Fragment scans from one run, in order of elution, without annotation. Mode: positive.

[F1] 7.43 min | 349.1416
 mass/charge          int
=========================
      87.041           56
     105.071           72
     117.962           54
     119.084           56
     123.116           53
     147.115          109
     179.144           66
     195.059           62
     197.045           56
     203.034           51
     233.190           53
     259.091           66
     274.042           53
     284.151           54
     287.946           62
     301.158           57
     336.125           53
     349.144         1000

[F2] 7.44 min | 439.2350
 mass/charge          int
=========================
      93.069          193
     119.083          199
     121.104          322
     237.086          472
     255.095          337
     269.101          304
     278.099          264
     285.105          209
     287.118          442
     331.154          399
     349.172          887
     350.252          264
     365.162          218
     367.183         1000
     381.195          337
     390.200          451
     431.234          457
     439.238          607

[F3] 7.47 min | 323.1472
 mass/charge          int
=========================
     105.073           66
     135.118           70
     160.054           52
     164.830           43
     239.073           55
     257.191           59
     259.095           47
     271.098           78
     275.204           57
     281.037           66
     281.078          412
     282.083           85
     294.072           79
     297.110          114
     299.091           70
     301.028           49
     303.230           57
     323.148         1000

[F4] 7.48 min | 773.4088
 mass/charge          int
=========================
     243.081           28
     255.093           30
     291.205           52
     311.143           22
     329.114           24
     361.232           63
     381.191           28
     405.170           24
     422.212           32
     432.211           40
     450.213           25
     465.209          182
     524.611           22
     549.271           89
     550.275           32
     769.536           28
     771.455          122
     773.406         1000

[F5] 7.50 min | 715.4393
 mass/charge          int
=========================
     189.124           38
     333.207          110
     349.194          104
     351.219           51
     361.243           70
     363.246           33
     366.122           32
     375.207           45
     389.233           86
     390.226           39
     405.222           87
     407.238          119
     505.222           34
     543.225           32
     653.256           32
     712.397           35
     713.425          128
     715.440         1000

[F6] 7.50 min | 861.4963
 mass/charge          int
=========================
     103.054           16
     243.088           33
     255.170           17
     315.111           16
     333.202           31
     419.181           15
     421.232           15
     463.307           15
     469.197           15
     505.227           16
     549.263           73
     551.282          180
     552.289           45
     750.441           14
     857.465          147
     858.471          113
     859.479          360
     861.496         1000

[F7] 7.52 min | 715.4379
 mass/charge          int
=========================
     121.102           29
     145.100           20
     229.085           29
     247.137           21
     259.096           33
     331.190           28
     333.205           55
     335.259           86
     349.202          103
     350.206           31
     368.225           32
     387.211           26
     389.231           69
     405.224           41
     423.234           30
     587.345           22
     713.430          165
     715.440         1000

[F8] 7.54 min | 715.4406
 mass/charge          int
=========================
     314.239           19
     333.201           92
     335.258           41
     349.201          111
     351.212           27
     361.236           49
     375.215           22
     389.235           59
     405.226           84
     406.230           37
     419.188           18
     423.234           25
     455.157           59
     483.260           18
     537.194           20
     629.368           35
     713.424          118
     715.439         1000

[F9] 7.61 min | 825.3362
 mass/charge          int
=========================
     129.055           54
     153.019          749
     154.021           59
     165.002          106
     195.028           62
     197.024          107
     315.046           64
     316.056           88
     334.242           55
     349.038           73
     365.214           85
     517.227         1000
     518.229          340
     519.230          143
     529.231           55
     543.363           60
     559.233          121
     645.285           68

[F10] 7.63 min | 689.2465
 mass/charge          int
=========================
     361.236          520
     362.238          184
     455.171          234
     456.180          171
     483.164          258
     484.170          126
     500.163          133
     527.153          115
     539.194          217
     557.201          131
     602.238          216
     603.243          142
     615.208          325
     616.208          173
     643.203         1000
     644.207          689
     645.207          234
     689.249          201

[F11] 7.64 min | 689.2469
 mass/charge          int
=========================
     361.236          296
     427.179           80
     455.171           99
     483.164          134
     484.164           66
     527.161          102
     528.158           77
     539.194           72
     570.176           67
     602.237          175
     603.233           84
     615.206          187
     617.214           78
     643.203         1000
     644.205          609
     645.205          291
     646.208           82
     689.246          229

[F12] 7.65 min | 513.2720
 mass/charge          int
=========================
      85.030          173
     211.061          215
     229.079          190
     251.071          149
     259.099          137
     273.077          173
     281.066          144
     282.078          193
     331.167          178
     349.169          222
     367.178          373
     374.157          800
     374.662          271
     376.173          137
     379.196          183
     385.201          190
     511.346          141
     513.273         1000

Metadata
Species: Citrus sinensis
Instrument: maXis 4G
Preparation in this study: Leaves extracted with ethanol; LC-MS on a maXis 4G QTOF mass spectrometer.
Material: leaf
Method: maXis 4G LC-MS
Extract: ethanol
Title: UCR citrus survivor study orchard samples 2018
